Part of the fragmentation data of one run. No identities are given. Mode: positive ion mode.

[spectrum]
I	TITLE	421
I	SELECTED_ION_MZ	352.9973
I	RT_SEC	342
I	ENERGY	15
350.272 0.420
348.400 0.960
339.217 1.000
337.153 0.300
302.339 0.700
295.248 0.400
280.024 0.440
269.174 0.760
261.152 0.360
249.208 0.280
237.081 0.320
225.081 0.400
221.891 0.380
219.084 0.320
214.163 0.320
213.055 0.300
191.107 0.600
185.136 0.440
176.086 0.460
165.069 0.580
165.010 0.300
152.070 0.560
145.070 0.340
144.957 0.300
143.973 0.660
126.973 0.395
122.036 0.360
121.103 0.520
119.082 0.280
112.993 0.598

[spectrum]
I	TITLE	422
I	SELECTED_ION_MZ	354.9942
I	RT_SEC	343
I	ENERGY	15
336.034 0.447
313.142 0.393
287.990 0.375
269.920 0.393
269.125 0.304
256.084 0.322
255.061 0.482
247.113 0.354
237.085 0.286
225.104 0.607
215.170 0.286
210.067 0.696
206.936 0.500
205.125 1.000
200.039 0.286
195.083 0.447
192.104 0.839
191.848 0.571
189.160 0.447
189.054 0.554
183.003 0.322
179.040 0.356
179.032 0.429
177.972 0.429
161.003 0.286
160.987 0.304
159.119 0.393
154.051 0.357
136.832 0.304
131.087 0.447
130.893 0.286
129.998 0.393
123.080 0.482
116.005 0.286
103.058 0.625
101.026 0.375

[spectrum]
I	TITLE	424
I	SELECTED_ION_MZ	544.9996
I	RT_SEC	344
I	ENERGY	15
510.008 0.260
492.652 0.280
476.177 0.349
432.870 0.250
426.156 0.250
418.418 0.329
404.947 0.379
400.950 0.240
400.169 0.280
384.436 0.389
378.945 0.270
376.958 0.536
376.948 1.000
371.190 0.319
361.924 0.290
351.051 0.250
350.205 0.609
350.129 0.309
344.712 0.260
340.738 0.300
294.016 0.230
288.942 0.459
288.934 0.368
277.197 0.230
273.928 0.918
246.948 0.270
241.041 0.230
218.077 0.270
217.068 0.399
215.064 0.240
186.981 0.230
181.055 0.260
179.934 0.288
164.011 0.339
144.982 0.230
126.969 0.359

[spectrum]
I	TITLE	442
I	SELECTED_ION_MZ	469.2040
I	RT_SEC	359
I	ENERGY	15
454.090 0.072
391.834 0.056
353.125 0.070
337.063 0.082
296.189 0.094
296.152 0.070
296.130 0.044
295.193 0.105
295.186 0.150
295.179 0.048
295.149 0.065
293.171 0.113
284.121 0.075
271.117 0.044
261.146 0.333
251.128 0.043
243.139 0.047
240.072 0.051
229.123 0.046
218.156 0.068
213.126 0.060
207.092 0.060
204.997 0.044
189.163 0.055
183.085 0.053
171.991 0.142
167.037 0.043
166.097 0.053
165.091 1.000
153.088 0.116
148.993 0.049
137.096 0.169
131.089 0.063
131.009 0.077
129.059 0.046
113.023 0.097

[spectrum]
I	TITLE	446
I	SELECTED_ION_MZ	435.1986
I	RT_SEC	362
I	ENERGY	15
429.498 0.514
417.152 0.566
408.881 0.422
400.250 0.408
385.865 0.422
377.117 0.369
359.962 0.435
358.808 0.488
328.184 0.435
321.128 0.382
314.081 0.408
312.231 0.527
302.177 0.448
293.042 0.395
271.150 0.395
261.113 0.382
259.143 1.000
259.092 0.382
239.977 0.461
226.750 0.540
209.131 0.408
200.025 0.356
199.025 0.448
187.828 0.369
167.088 0.343
163.113 0.343
157.100 0.369
147.081 0.408
145.100 0.954
143.089 0.382
143.010 0.422
133.103 0.540
131.087 0.367
121.101 0.527
107.087 0.659
105.070 0.659

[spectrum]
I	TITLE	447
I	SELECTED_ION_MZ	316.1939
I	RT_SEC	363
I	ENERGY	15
246.996 0.378
232.926 0.354
224.094 0.342
221.759 0.342
221.158 0.315
221.151 0.425
216.091 0.317
213.161 0.329
209.939 0.549
207.116 0.317
187.076 0.463
185.132 0.671
181.055 0.524
175.151 0.310
175.145 0.434
172.942 0.390
172.122 0.573
162.135 0.585
161.132 0.704
159.119 0.317
157.100 0.866
148.051 0.305
146.107 0.354
143.051 0.342
142.077 0.659
141.068 0.488
138.099 0.463
133.106 0.756
132.976 0.683
128.066 0.361
128.062 0.310
119.084 0.708
117.067 0.343
111.029 0.317
105.070 1.000
103.055 0.427

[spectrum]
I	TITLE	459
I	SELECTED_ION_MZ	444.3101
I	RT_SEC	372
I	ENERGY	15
444.311 1.000
427.675 0.388
409.001 0.236
403.339 0.430
400.319 0.338
382.109 0.219
372.295 0.295
366.043 0.279
360.227 0.228
339.082 0.262
328.298 0.219
314.124 0.245
286.097 0.279
284.129 0.287
272.127 0.338
269.172 0.219
262.108 0.701
251.121 0.211
251.110 0.253
249.106 0.270
240.101 0.211
236.201 0.245
227.119 0.211
222.159 0.295
180.962 0.312
179.083 0.380
163.014 0.236
151.041 0.515
145.105 0.205
144.102 0.219
144.081 0.211
143.082 0.346
142.013 0.227
116.062 0.338
107.086 0.245
106.072 0.228

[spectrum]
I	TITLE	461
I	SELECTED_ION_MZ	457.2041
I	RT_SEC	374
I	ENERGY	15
457.203 0.092
439.859 0.088
391.452 0.049
379.059 0.046
359.106 0.037
353.215 0.045
353.080 0.034
336.159 0.041
320.082 0.035
295.004 0.064
293.061 0.034
286.084 0.037
284.198 0.059
283.737 0.035
283.208 0.044
283.195 0.037
282.182 0.056
282.174 0.116
281.171 1.000
280.313 0.046
280.199 0.162
280.153 0.040
279.193 0.036
265.061 0.041
243.031 0.033
239.179 0.052
225.037 0.052
213.094 0.047
189.056 0.042
185.050 0.045
181.101 0.036
159.124 0.039
153.074 0.052
126.051 0.044
115.057 0.042
111.961 0.045

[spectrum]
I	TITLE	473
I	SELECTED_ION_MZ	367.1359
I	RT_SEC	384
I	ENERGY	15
367.136 0.798
350.199 0.345
349.131 0.381
332.211 0.345
331.124 0.417
310.261 0.619
309.248 0.536
309.178 0.345
289.937 0.333
288.163 0.345
270.031 0.381
253.108 0.322
250.102 0.322
249.078 0.345
246.121 0.357
235.150 0.357
235.082 0.428
223.149 0.595
222.057 0.357
212.049 0.322
203.075 1.000
190.065 0.536
186.081 0.607
183.114 0.488
171.044 0.476
163.144 0.333
160.056 0.774
151.103 0.428
149.097 0.499
136.078 0.343
133.101 0.583
131.086 0.500
122.976 0.357
118.074 0.405
115.057 0.440
105.071 0.428

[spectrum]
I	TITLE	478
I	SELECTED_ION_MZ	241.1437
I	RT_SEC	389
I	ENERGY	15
225.095 0.563
216.097 0.600
209.110 0.273
203.103 0.273
203.034 0.400
198.118 0.473
197.107 0.509
192.094 0.473
187.146 0.418
186.092 0.909
184.100 0.418
182.088 0.309
181.103 0.273
173.219 0.382
173.124 0.345
170.998 0.491
165.072 0.291
164.993 0.309
160.968 0.309
158.002 0.273
154.071 0.255
147.988 0.273
145.103 0.436
143.079 0.345
141.071 0.273
139.115 1.000
130.030 0.413
129.077 0.450
129.073 0.453
129.067 0.345
128.061 0.345
127.017 0.545
115.057 0.255
114.011 0.727
109.030 0.323

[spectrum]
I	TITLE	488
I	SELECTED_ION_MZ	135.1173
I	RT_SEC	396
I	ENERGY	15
120.081 1.000

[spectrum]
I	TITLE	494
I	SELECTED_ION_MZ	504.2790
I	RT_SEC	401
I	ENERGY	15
504.281 1.000
492.025 0.048
486.269 0.047
465.007 0.037
464.111 0.036
454.121 0.037
412.085 0.045
396.239 0.040
394.178 0.035
383.284 0.037
353.206 0.034
331.183 0.034
330.213 0.083
330.176 0.220
329.251 0.051
329.207 0.055
329.171 0.862
327.197 0.039
312.095 0.068
301.887 0.043
281.157 0.035
277.143 0.037
273.114 0.048
270.177 0.050
262.061 0.046
261.064 0.034
257.073 0.056
229.096 0.037
207.074 0.073
207.002 0.035
177.057 0.041
167.146 0.041
158.997 0.038
151.037 0.051
148.111 0.041
139.113 0.051

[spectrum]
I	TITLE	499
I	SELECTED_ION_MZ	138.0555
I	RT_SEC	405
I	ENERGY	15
108.019 1.000

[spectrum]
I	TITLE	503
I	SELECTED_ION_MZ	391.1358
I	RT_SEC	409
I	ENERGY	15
378.146 0.389
376.179 0.681
372.113 0.375
353.138 0.556
353.123 0.319
351.243 0.778
349.230 0.431
332.996 0.806
332.975 0.361
317.310 0.361
317.110 0.292
292.102 0.389
289.117 0.570
288.945 0.389
287.111 0.570
278.082 0.570
274.118 0.403
267.180 0.500
233.080 0.306
219.139 1.000
215.106 0.853
206.154 0.319
203.943 0.333
199.016 0.389
198.187 0.459
185.118 0.403
182.933 0.306
155.085 0.972
154.007 0.347
149.095 0.333
149.023 0.709
147.118 0.625
135.083 0.486
121.063 0.723
120.083 0.723
117.070 0.292

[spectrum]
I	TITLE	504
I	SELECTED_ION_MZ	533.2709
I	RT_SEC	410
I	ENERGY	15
449.306 0.031
360.184 0.177
359.182 1.000
357.284 0.068
357.273 0.042
341.169 0.127
314.982 0.033
209.156 0.032

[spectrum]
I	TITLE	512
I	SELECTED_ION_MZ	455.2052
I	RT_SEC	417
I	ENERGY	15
415.163 0.505
397.260 0.557
384.146 0.435
380.762 0.626
370.141 0.540
369.135 0.557
347.142 0.470
336.215 0.522
318.928 0.661
307.102 0.453
303.166 0.540
302.169 0.453
291.126 0.592
282.219 0.540
281.208 0.644
281.159 0.453
281.145 0.696
280.226 0.592
280.200 0.835
280.163 0.435
279.225 0.644
279.188 0.679
279.157 1.000
263.132 0.818
263.097 0.957
261.173 0.470
219.016 0.818
217.035 0.748
215.097 0.505
213.056 0.522
209.131 0.557
188.937 0.470
166.130 0.540
163.114 0.505
142.943 0.626
124.076 0.626

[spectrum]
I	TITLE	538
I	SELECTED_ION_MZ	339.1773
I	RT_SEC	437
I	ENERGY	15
323.281 1.000
321.255 0.673
301.124 0.326
283.191 0.571
266.167 0.367
265.142 0.306
263.097 0.367
241.184 0.408
236.103 0.449
234.072 0.571
231.175 0.388
225.158 0.326
205.052 0.531
201.114 0.428
200.121 0.551
199.170 0.469
192.100 0.406
191.003 0.837
186.130 0.306
181.164 0.428
158.988 0.490
155.020 0.367
144.976 0.388
140.061 0.407
139.980 0.449
131.086 0.694
128.066 0.428
123.117 0.670
121.099 0.775

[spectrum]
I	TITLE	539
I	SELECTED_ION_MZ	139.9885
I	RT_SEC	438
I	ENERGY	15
128.062 0.642
116.058 1.000
115.052 0.552

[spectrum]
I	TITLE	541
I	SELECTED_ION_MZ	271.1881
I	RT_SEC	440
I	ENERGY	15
271.189 1.000
269.045 0.124
256.183 0.135
255.142 0.056
209.132 0.059
207.050 0.065
201.043 0.071
193.189 0.085
192.871 0.047
189.165 0.041
183.118 0.059
182.961 0.041
174.098 0.100
157.975 0.044
152.062 0.041
148.115 0.080
141.069 0.068
129.070 0.064
128.064 0.062
109.103 0.065

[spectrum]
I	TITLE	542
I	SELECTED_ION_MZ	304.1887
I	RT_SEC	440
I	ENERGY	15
283.806 0.971
261.099 0.514
244.030 0.800
242.935 0.771
237.181 0.457
223.101 0.429
214.168 0.457
204.045 0.543
199.111 0.457
193.101 0.971
184.886 1.000
179.040 0.543
173.061 0.429
170.056 0.629
147.116 0.743
141.072 0.543
103.054 0.514

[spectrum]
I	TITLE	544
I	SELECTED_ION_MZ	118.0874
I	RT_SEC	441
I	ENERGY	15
115.921 1.000

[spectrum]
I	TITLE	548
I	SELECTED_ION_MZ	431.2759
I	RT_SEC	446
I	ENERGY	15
417.303 0.313
395.300 1.000
391.032 0.239
387.148 0.209
372.806 0.507
354.775 0.627
351.075 0.269
340.270 0.567
336.862 0.239
334.783 0.254
321.856 0.418
314.142 0.925
249.048 0.642
209.085 0.254
201.163 0.269
192.926 0.343
190.018 0.328
182.090 0.702
127.911 0.567

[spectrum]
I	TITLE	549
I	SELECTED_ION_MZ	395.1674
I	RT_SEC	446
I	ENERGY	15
363.316 0.368
355.217 1.000
349.006 0.790
314.957 0.395
302.199 0.605
235.147 0.658
233.050 0.447
230.066 0.684
220.076 0.395
198.979 0.474
196.850 0.421
192.037 0.947
160.118 0.628
156.999 0.553
156.035 0.605
154.083 0.395
131.084 0.526
121.099 0.474
109.101 0.684
107.053 0.421
107.045 0.737
104.064 0.631

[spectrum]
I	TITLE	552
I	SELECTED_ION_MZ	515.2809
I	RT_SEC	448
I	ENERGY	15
497.188 0.652
474.683 0.304
465.265 0.413
449.672 0.609
426.682 0.413
420.901 0.391
411.766 0.478
409.052 0.500
396.713 0.413
394.777 0.696
369.145 0.522
367.427 0.457
344.779 0.326
343.244 0.804
340.220 0.304
339.050 1.000
338.240 0.348
326.880 0.543
324.891 0.413
289.708 0.435
278.819 0.891
260.209 0.435
219.052 0.391
190.854 0.348
160.846 0.500
158.100 0.522
153.005 0.587
133.993 0.326
104.993 0.326

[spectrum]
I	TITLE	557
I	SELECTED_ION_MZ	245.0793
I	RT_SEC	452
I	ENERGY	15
211.055 1.000
209.132 0.520
207.036 0.340
177.218 0.380
174.949 0.540
170.968 0.460
161.096 0.360
134.097 0.860
131.080 0.280
130.912 0.399
123.979 0.740
117.070 0.600
110.978 0.300
109.099 0.480

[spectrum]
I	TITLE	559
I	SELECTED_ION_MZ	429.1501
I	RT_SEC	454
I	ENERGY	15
349.962 0.814
347.187 0.628
347.111 0.512
340.276 0.604
339.266 0.744
312.124 1.000
278.214 0.604
264.873 0.814
255.037 0.372
201.167 0.698
199.113 0.349
187.043 0.512
184.895 0.344
177.131 0.349
172.942 0.372
159.116 0.698
143.082 0.349
142.078 0.535
133.104 0.698
126.969 0.419

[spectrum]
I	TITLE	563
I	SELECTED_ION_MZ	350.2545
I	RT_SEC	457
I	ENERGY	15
311.089 0.345
289.030 1.000
284.721 0.764
269.109 0.327
247.071 0.545
240.197 0.491
221.007 0.291
209.995 0.545
197.094 0.764
193.102 0.327
172.121 0.618
171.117 0.436
167.981 0.545
166.070 0.273
154.998 0.273
143.085 0.360
119.073 0.455
116.063 0.291
115.060 0.941
111.014 0.345
107.087 0.291
106.085 0.382
105.135 0.345

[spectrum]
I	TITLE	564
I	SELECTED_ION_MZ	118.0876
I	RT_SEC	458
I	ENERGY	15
118.068 1.000

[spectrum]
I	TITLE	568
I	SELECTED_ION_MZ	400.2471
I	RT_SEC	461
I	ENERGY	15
400.250 1.000
400.242 0.795
381.409 0.241
348.233 0.117
321.204 0.194
295.193 0.155
275.115 0.210
267.212 0.187
241.796 0.187
223.100 0.124
209.833 0.117
173.135 0.264

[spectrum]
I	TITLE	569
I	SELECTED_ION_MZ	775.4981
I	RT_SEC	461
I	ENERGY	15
757.658 0.683
717.136 0.708
707.370 0.488
666.640 0.342
659.815 0.439
649.561 0.439
641.369 0.488
638.323 0.463
637.340 0.439
631.124 0.780
621.665 0.708
596.661 0.488
529.276 0.366
515.040 0.634
491.271 0.366
471.106 0.585
453.189 0.463
452.169 0.537
440.824 0.683
399.243 0.439
398.228 1.000
386.181 0.390
375.152 0.512
348.903 0.683
346.792 0.708
327.406 0.512
312.335 0.390
305.946 0.976
302.179 0.342
300.040 0.366
289.119 0.415
157.000 0.561

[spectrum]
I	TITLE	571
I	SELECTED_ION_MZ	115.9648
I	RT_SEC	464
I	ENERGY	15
102.880 1.000

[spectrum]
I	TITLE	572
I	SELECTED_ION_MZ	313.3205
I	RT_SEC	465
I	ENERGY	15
298.273 0.304
268.271 0.644
263.147 0.393
258.155 0.483
223.012 0.822
214.835 0.322
209.878 0.268
188.082 0.304
185.136 0.519
183.084 0.286
175.014 0.286
170.039 0.286
158.926 0.304
148.088 0.410
126.974 0.304
106.086 1.000

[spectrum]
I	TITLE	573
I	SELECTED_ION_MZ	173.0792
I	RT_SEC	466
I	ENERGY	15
160.095 0.488
158.097 0.721
150.050 0.349
146.061 1.000
145.088 0.349
129.073 0.604
100.955 0.535

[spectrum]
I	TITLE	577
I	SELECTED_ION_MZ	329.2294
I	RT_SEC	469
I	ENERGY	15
314.083 0.352
303.206 0.239
286.832 0.296
259.720 0.366
229.878 0.211
213.129 0.268
207.157 0.282
201.168 0.437
194.190 1.000
180.010 0.493
171.043 0.252
132.876 0.211

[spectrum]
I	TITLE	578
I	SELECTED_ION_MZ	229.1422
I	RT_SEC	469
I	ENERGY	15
224.053 1.000
162.103 0.294
159.115 0.294
156.082 0.294
152.072 0.686
151.052 0.608
124.977 0.294
110.071 0.432

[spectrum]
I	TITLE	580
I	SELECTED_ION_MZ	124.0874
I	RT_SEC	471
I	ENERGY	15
114.993 0.718
110.670 1.000
107.934 0.410

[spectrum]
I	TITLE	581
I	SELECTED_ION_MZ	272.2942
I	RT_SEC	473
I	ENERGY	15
232.110 0.375
230.144 0.600
223.041 0.375
215.084 0.375
213.073 0.400
193.079 0.425
180.083 0.650
165.069 0.375
158.062 0.400
150.054 0.443
147.116 0.475
146.084 0.500
127.141 0.600
123.046 0.375
122.061 0.500
119.117 1.000

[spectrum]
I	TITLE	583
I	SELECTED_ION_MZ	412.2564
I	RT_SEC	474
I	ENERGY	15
392.328 1.000
353.199 0.833
320.258 0.500
301.272 0.533
279.225 0.500
267.806 0.467
226.816 0.733
225.933 0.500
222.908 0.467
219.160 0.833
182.893 0.933
158.995 0.866
137.131 0.700
136.863 0.500
126.978 0.928

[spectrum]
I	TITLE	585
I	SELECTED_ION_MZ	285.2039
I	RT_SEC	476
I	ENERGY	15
285.203 1.000
275.925 0.058
271.151 0.146
269.059 0.085
259.129 0.080
248.246 0.061
240.233 0.045
232.216 0.045
230.770 0.072
221.087 0.050
219.055 0.040
193.861 0.096
185.016 0.061
182.875 0.040
176.861 0.042
165.071 0.045
159.088 0.056
128.988 0.138
121.040 0.122
121.029 0.037
107.986 0.040

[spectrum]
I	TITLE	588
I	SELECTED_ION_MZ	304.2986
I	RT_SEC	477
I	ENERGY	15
304.296 1.000
261.191 0.674
259.243 0.326
250.194 0.652
229.051 0.435
224.872 0.413
206.092 0.432
169.124 0.457
157.099 0.435
136.988 0.304
124.113 0.413
111.044 0.304

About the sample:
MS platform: Waters SYNAPT G2-S
